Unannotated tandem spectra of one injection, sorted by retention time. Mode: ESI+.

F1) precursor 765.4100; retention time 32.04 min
strong (>30%): 478.5838 623.4537 705.4200 721.4829 732.6097
medium (5-30%): 476.4351 504.5010 636.6034 637.7024 722.4528

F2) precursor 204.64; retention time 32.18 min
strong (>30%): 84.9880 129.0881 130.1154
medium (5-30%): 112.0956 113.0871 145.1370 186.1209 187.1733 188.1771
weak (<5%): 91.0449

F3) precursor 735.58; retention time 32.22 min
strong (>30%): 675.4297 702.6096
medium (5-30%): 480.2177 496.5618 523.4608 690.9623 700.6158 703.5332 705.2396 716.5519

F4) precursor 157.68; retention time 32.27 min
strong (>30%): 89.0090
medium (5-30%): 79.0543 114.1521 124.9344 139.1008
weak (<5%): 111.0613

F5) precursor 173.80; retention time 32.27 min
strong (>30%): 156.0893
medium (5-30%): 58.0816 83.0368 84.9641 113.0389 129.0499 142.9147 157.1824
weak (<5%): 72.0568

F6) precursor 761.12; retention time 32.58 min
strong (>30%): 700.4402
medium (5-30%): 478.4573 503.5097 505.4479 531.4647 576.6151 699.5145 701.4063 717.4989 727.5851

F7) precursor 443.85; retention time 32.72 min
strong (>30%): 399.2288 400.2469
medium (5-30%): 413.2305 414.2773 415.3388
weak (<5%): 401.2663

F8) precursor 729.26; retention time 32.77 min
strong (>30%): 669.3917 670.4867
medium (5-30%): 545.4767 546.5437
weak (<5%): 523.6604

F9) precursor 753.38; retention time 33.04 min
strong (>30%): 693.4006 694.4195 695.4359
medium (5-30%): 569.5339 570.4853 571.5121
weak (<5%): 720.6068

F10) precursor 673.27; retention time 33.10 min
strong (>30%): 613.3301
medium (5-30%): 489.5588 614.3602

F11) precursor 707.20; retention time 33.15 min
strong (>30%): 646.3508 647.3461
medium (5-30%): 522.4955 523.5364 629.5069 645.4097 648.6090 672.4094 673.4605 674.5793

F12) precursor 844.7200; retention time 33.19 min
strong (>30%): 785.4252 786.5029
medium (5-30%): 661.4053 662.5613 784.4944
weak (<5%): 798.4799 813.8904

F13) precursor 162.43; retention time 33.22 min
strong (>30%): 59.9946 102.1200 103.0067
medium (5-30%): 85.0765

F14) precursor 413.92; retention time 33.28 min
strong (>30%): 301.1798
medium (5-30%): 171.0619 189.0009 302.2676

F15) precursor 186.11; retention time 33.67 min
strong (>30%): 124.9814 126.0824 167.0417 168.0259
medium (5-30%): 84.0760 127.1503 152.9329 153.8539 155.1286 169.0405

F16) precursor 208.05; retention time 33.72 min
strong (>30%): 137.0796 140.0711 147.0406 147.9467 163.1021 189.9989 191.1800
medium (5-30%): 122.9752 149.0367 175.0509

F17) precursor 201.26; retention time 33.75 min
strong (>30%): 141.0166
medium (5-30%): 129.1527 141.9844 143.0341 185.2156
weak (<5%): 184.1209

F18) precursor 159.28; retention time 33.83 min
strong (>30%): 89.0816 101.1088
medium (5-30%): 71.9791 83.0697 91.0304 114.0325
weak (<5%): 55.0616 90.1273

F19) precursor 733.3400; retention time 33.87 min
strong (>30%): 673.3853 674.4072 701.5858
medium (5-30%): 478.3683 549.6828 550.5662 641.3564 675.3210 700.4569 702.5729

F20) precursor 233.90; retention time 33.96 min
strong (>30%): 84.9493 85.9745 166.0164 173.1183 174.1113 176.0106 186.9149 214.9610 216.1996 217.1796

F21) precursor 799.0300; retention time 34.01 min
strong (>30%): 739.4285 740.5074
medium (5-30%): 615.3337 738.6061

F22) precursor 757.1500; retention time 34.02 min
strong (>30%): 696.4946 697.4614
medium (5-30%): 572.6475 573.5505 574.6541 698.4811
weak (<5%): 551.5315 695.5527

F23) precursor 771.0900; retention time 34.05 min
strong (>30%): 711.4519 712.4753
medium (5-30%): 587.3693 710.7593
weak (<5%): 727.5585

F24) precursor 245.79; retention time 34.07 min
strong (>30%): 85.0083 129.1490 171.1183 187.2024 227.2410
medium (5-30%): 99.9862 141.0837 177.1499 201.2477 213.1717

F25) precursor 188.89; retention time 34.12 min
strong (>30%): 171.1389
medium (5-30%): 72.0799 100.0918 117.0797 124.0668 144.1562 172.1330
weak (<5%): 114.0846 130.0855

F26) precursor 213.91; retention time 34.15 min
strong (>30%): 85.0452 129.1384 181.1198 196.1259
medium (5-30%): 112.0038 136.0719 139.1397 153.0797 183.1623 195.2033

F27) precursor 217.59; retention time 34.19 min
strong (>30%): 85.0495 159.1411
medium (5-30%): 88.0811 90.9532 102.1311 149.1114 149.9977 156.9162 188.1235 201.1557

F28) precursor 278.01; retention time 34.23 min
strong (>30%): 210.1916 234.1490 259.2207
medium (5-30%): 118.0922 163.1183 164.0243 166.0750 219.2436 231.0042 233.1667

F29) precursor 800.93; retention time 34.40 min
strong (>30%): 740.3771 741.4913
medium (5-30%): 742.4819
weak (<5%): 757.2833

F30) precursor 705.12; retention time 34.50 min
strong (>30%): 645.4558 646.5068
medium (5-30%): 521.4451 522.3674 613.4053 644.4218 672.4192 673.3774
weak (<5%): 671.5987

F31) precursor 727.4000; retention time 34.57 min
strong (>30%): 667.4469 669.3893
medium (5-30%): 523.5922 543.4758 545.5467
weak (<5%): 683.6128

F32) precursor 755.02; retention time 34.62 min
strong (>30%): 695.4244 696.5377
medium (5-30%): 571.4970 572.5416

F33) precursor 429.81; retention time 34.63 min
strong (>30%): 255.2769 309.2936 345.9980 355.3575 397.4087
medium (5-30%): 357.4150 362.2111 387.3269 402.0164 410.4821

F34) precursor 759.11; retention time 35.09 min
strong (>30%): 698.4420 699.4500
medium (5-30%): 574.5698 697.4186 700.5402
weak (<5%): 575.5752

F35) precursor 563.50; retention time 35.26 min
strong (>30%): 503.1760 504.3608
medium (5-30%): 447.3136 491.4907 501.4776 505.2703 521.3292 531.4484 532.4537 545.3744

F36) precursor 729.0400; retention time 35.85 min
strong (>30%): 669.4021
medium (5-30%): 545.4055 670.5011
weak (<5%): 523.5590 546.5358

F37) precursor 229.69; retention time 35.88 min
strong (>30%): 124.9751 142.1438 155.0065 159.1141 170.9649 198.1353 200.2137 212.1763 213.0503
medium (5-30%): 114.0728

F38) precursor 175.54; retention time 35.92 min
strong (>30%): 60.0695 115.9081 130.0758 132.1326 157.0861 158.1034
medium (5-30%): 112.1253 117.0407 133.9888 159.0723

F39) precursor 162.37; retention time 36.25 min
strong (>30%): 60.0148 102.0820 103.0953
medium (5-30%): 84.9032
weak (<5%): 61.0483

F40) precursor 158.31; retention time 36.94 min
strong (>30%): 89.0489
medium (5-30%): 72.0427 84.1207 90.9343 114.0215 115.1436

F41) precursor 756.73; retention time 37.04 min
strong (>30%): 696.7566 697.5446
medium (5-30%): 572.4734 573.4847 574.6051 695.9428 698.4968
weak (<5%): 551.5551

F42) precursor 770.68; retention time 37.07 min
strong (>30%): 711.4194
medium (5-30%): 710.3226 712.4919
weak (<5%): 587.3932

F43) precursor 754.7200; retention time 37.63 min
strong (>30%): 571.4816 695.3816
medium (5-30%): 572.5142 696.5121
weak (<5%): 549.5653

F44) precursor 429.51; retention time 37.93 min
strong (>30%): 297.1886 311.3156 339.4214 369.0327 370.1127 387.3181 397.2372
medium (5-30%): 388.3108 410.4473 411.3275

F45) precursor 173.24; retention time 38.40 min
strong (>30%): 154.1761 155.1555 157.1361
medium (5-30%): 66.0273 69.0247 84.1122 115.0642 116.0722 117.0377 141.0797

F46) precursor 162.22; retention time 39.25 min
strong (>30%): 60.0100 102.0564 103.0768
medium (5-30%): 84.8880
weak (<5%): 61.0354

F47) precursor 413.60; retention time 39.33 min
strong (>30%): 301.1374
medium (5-30%): 170.9469 189.0530 302.2220 320.3406

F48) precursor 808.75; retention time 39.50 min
strong (>30%): 625.5109 748.6147 749.5198 750.5121
medium (5-30%): 626.6177

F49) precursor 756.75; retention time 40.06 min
strong (>30%): 696.6660 697.5391
medium (5-30%): 572.4951 573.4645 698.4633
weak (<5%): 551.5361

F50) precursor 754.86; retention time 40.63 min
strong (>30%): 695.3953
medium (5-30%): 571.5643 572.6095 696.5569

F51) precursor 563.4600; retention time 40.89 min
strong (>30%): 501.3184 503.4029 504.4923 505.3719 521.3164
medium (5-30%): 429.8555 447.4107 494.9720 502.3445 544.4176

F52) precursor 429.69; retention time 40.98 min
strong (>30%): 311.3379 387.2550
medium (5-30%): 317.9440 330.3064 331.9771 361.1705 371.4267 386.2809 397.4364 412.1689

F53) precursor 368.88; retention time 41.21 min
strong (>30%): 324.3663
medium (5-30%): 222.0936 241.2748 301.1163 309.3256 310.2098 337.2209
weak (<5%): 283.1684 325.2309

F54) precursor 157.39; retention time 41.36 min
strong (>30%): 89.0927 112.0106 113.0847 114.0518
medium (5-30%): 72.0831 79.0151 109.9769 125.0892 126.1642 140.1858

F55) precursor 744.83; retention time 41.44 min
strong (>30%): 685.4180 686.3449
medium (5-30%): 684.6470
weak (<5%): 561.4221

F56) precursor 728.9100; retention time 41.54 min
strong (>30%): 669.4164
medium (5-30%): 545.4425 668.6711 670.5029

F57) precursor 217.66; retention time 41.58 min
strong (>30%): 84.9798 159.1050 199.0594
medium (5-30%): 129.1193 148.9492 149.9704 160.1264 173.0383 185.0139 187.2426

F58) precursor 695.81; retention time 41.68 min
strong (>30%): 311.3052 472.6813 503.4768 561.4801 571.4902 572.5559 619.4062 635.6047 637.5660 638.4808

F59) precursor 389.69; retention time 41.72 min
strong (>30%): 331.3646 343.0966
medium (5-30%): 303.2346 322.0617 329.3373 332.3935 345.4259 357.3754 371.2258 372.3050

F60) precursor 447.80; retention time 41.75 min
strong (>30%): 379.1375 387.3014 389.3315 390.3631
medium (5-30%): 337.2704 357.2473 371.3568 388.3224 415.3425 446.2605

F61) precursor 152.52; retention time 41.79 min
strong (>30%): 135.0206 137.1203
medium (5-30%): 74.0475 111.1400 133.9999

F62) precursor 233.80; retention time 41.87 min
strong (>30%): 84.9287 86.0510 96.9390 165.9930 173.0417 174.1476
medium (5-30%): 176.1299 187.0851 202.2008 215.1547

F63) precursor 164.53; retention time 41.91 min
strong (>30%): 119.9412 121.0164
medium (5-30%): 60.0165 92.9214 104.9754

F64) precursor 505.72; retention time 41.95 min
strong (>30%): 371.3099 429.3940 445.3593 447.4424 461.2390 473.4962 474.3873 487.3875
medium (5-30%): 389.2999 446.4229

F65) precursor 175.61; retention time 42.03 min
strong (>30%): 60.0025 116.1336 130.0379 158.1049
medium (5-30%): 112.1272 131.1039 132.0641 134.0406 147.1416 159.1356

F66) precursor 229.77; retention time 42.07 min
strong (>30%): 125.0238 141.9944 155.0976 161.8797 184.0173 197.1871 198.2475 211.0886 212.2049
medium (5-30%): 114.0476

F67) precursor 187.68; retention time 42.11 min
strong (>30%): 171.2232
medium (5-30%): 100.0761 111.0068 117.0893 123.9478 131.1719 169.1267 170.1401
weak (<5%): 155.1526

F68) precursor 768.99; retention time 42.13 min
strong (>30%): 709.4424
medium (5-30%): 585.5693 627.5658 707.5088 710.5033 725.4207
weak (<5%): 563.5140

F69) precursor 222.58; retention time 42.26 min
strong (>30%): 163.0014
medium (5-30%): 153.1232 179.0197 191.1420 205.2326
weak (<5%): 204.2053

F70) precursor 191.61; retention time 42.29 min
strong (>30%): 122.9166 174.0637
medium (5-30%): 173.0769 174.9335

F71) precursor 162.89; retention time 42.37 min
strong (>30%): 59.9887 102.1112 103.0725
medium (5-30%): 84.9601
weak (<5%): 104.0725

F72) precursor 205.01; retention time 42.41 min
strong (>30%): 85.0501 129.0932 130.0796 145.0611 147.0314
medium (5-30%): 86.0914 112.0015 113.1200 188.1465
weak (<5%): 187.1701

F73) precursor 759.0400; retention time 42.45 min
strong (>30%): 698.3539
medium (5-30%): 574.6263 699.4750
weak (<5%): 700.4996

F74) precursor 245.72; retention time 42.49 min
strong (>30%): 85.0418 141.0943 171.1722 187.1492
medium (5-30%): 176.9581 178.0681 185.8701 201.0716 227.1246 228.2010

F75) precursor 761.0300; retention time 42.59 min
strong (>30%): 700.4613
medium (5-30%): 478.4510 576.5226 619.6456 699.3882 701.4202 727.6428 729.7239
weak (<5%): 575.4425 717.5607

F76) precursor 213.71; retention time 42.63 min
strong (>30%): 129.1521 181.1510 194.9708 196.0934
medium (5-30%): 85.0467 112.1085 114.0691 116.0948 138.9529 152.9600

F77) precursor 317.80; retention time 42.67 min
strong (>30%): 167.0293 170.0192 228.0970 249.0296 256.2915 274.2058
medium (5-30%): 186.0509 271.0774 299.1383 300.2607

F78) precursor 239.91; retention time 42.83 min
strong (>30%): 153.0633 181.1054 195.0923 196.1946 207.1463 221.1074 222.0593
medium (5-30%): 167.1284 180.1116 193.1507

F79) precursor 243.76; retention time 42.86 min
strong (>30%): 155.1313 174.9960 185.1283 199.0552 226.2717
medium (5-30%): 82.8948 107.0044 176.0875 186.0898 225.2179

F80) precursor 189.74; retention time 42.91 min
strong (>30%): 144.0534 172.1215
medium (5-30%): 83.9231 130.1716 145.0574 171.0260 173.1266
weak (<5%): 118.0309 122.0231 128.1580

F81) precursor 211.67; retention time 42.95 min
strong (>30%): 150.9278 164.9355 167.0391 193.0733 194.1509 195.1876
medium (5-30%): 123.0826 137.1502 166.1349 179.1806

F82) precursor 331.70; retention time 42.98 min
strong (>30%): 151.0519 206.1136 219.0664 273.2260
medium (5-30%): 185.8904 263.0999 264.0829 285.1247 299.1694 313.2328

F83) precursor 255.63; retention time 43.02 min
strong (>30%): 168.9995 195.1278 211.0987 213.1578 223.0827 237.0784
medium (5-30%): 139.1693 188.0424 196.1026 197.1246

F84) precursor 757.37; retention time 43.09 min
strong (>30%): 697.4059 698.4520
medium (5-30%): 551.5080 573.5187 574.6493

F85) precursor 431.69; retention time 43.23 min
strong (>30%): 311.3237 362.8822 371.3068 385.1462 387.1222 388.4036 399.4665 413.2321 414.4077
medium (5-30%): 373.3233

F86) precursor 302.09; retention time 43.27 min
strong (>30%): 197.1425 240.2971 245.0717 255.2990 283.2327
medium (5-30%): 165.9575 233.0171 243.2438 257.2700 284.3359

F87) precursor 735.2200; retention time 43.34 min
strong (>30%): 478.3537 505.2067 651.1713 675.3667 702.6422 703.6327 716.3717 717.4171
medium (5-30%): 578.9440 693.4589

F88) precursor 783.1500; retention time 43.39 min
strong (>30%): 723.3925
medium (5-30%): 599.4703 600.4769 724.4783

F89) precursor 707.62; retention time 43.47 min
strong (>30%): 647.2694 672.3600 675.5376
medium (5-30%): 419.2964 561.4482 580.8225 661.6344 664.2916 672.9650 674.6750

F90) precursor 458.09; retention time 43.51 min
strong (>30%): 311.0993 313.2500 369.2827 373.2195 389.4583 397.1415 399.3564 413.2847 425.3418 439.2490

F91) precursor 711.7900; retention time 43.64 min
strong (>30%): 650.4875 651.4841 667.2377
medium (5-30%): 586.6631 587.2858 588.4049 620.5012 678.5695 679.7036 692.9050

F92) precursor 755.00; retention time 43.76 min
strong (>30%): 695.3965
medium (5-30%): 571.5610 696.5012
weak (<5%): 572.5117

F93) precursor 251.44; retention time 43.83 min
strong (>30%): 179.0574 191.0676 193.1550 207.0976
medium (5-30%): 114.9547 166.9792 204.9866 219.2383 222.9618 233.1692

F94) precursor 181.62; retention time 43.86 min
strong (>30%): 123.0348
medium (5-30%): 112.8717 138.0518 163.0598 165.1575
weak (<5%): 103.0102

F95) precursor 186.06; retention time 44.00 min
strong (>30%): 125.0244 126.0130 166.9578 167.9597
medium (5-30%): 127.1523 153.0480 155.0827 169.1013
weak (<5%): 84.0669

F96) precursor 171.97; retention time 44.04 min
strong (>30%): 152.9264 154.0824
medium (5-30%): 69.0579 103.0214 108.1227 110.0917 111.0598 112.0667 124.1571 139.0549

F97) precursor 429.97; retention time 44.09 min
strong (>30%): 317.3552 371.3202 384.1642 387.3630 399.2221
medium (5-30%): 295.3198 361.1208 370.1512 383.2458 397.4261

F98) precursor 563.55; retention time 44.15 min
strong (>30%): 330.2454 429.2794 496.0939 503.4646 505.5157 518.2784 521.4233 531.4924 544.6660 545.6021

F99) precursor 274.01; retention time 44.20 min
strong (>30%): 228.0447 241.1375 256.1584
medium (5-30%): 106.0281 160.1597 205.1117 212.1664 215.2261 227.2404 257.1373

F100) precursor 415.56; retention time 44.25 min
strong (>30%): 301.1234 302.1740
medium (5-30%): 171.0056 188.9467 303.1342 371.1905
weak (<5%): 171.9980 190.1074

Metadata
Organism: Mus musculus
MS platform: LTQ FT
Preparation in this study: Tissue sections analysed by nanospray desorption electrospray ionization (nanoDESI) on LTQ FT with data-dependent acquisition; various spray solvents (methanol, acetonitrile, acetone, ethyl acetate) and m/z ranges.
Time: embryonic day 12.5
Material: motor pool tissue section
Title: mouse embryo tissue section nanoDESI data dependent collection
Accession: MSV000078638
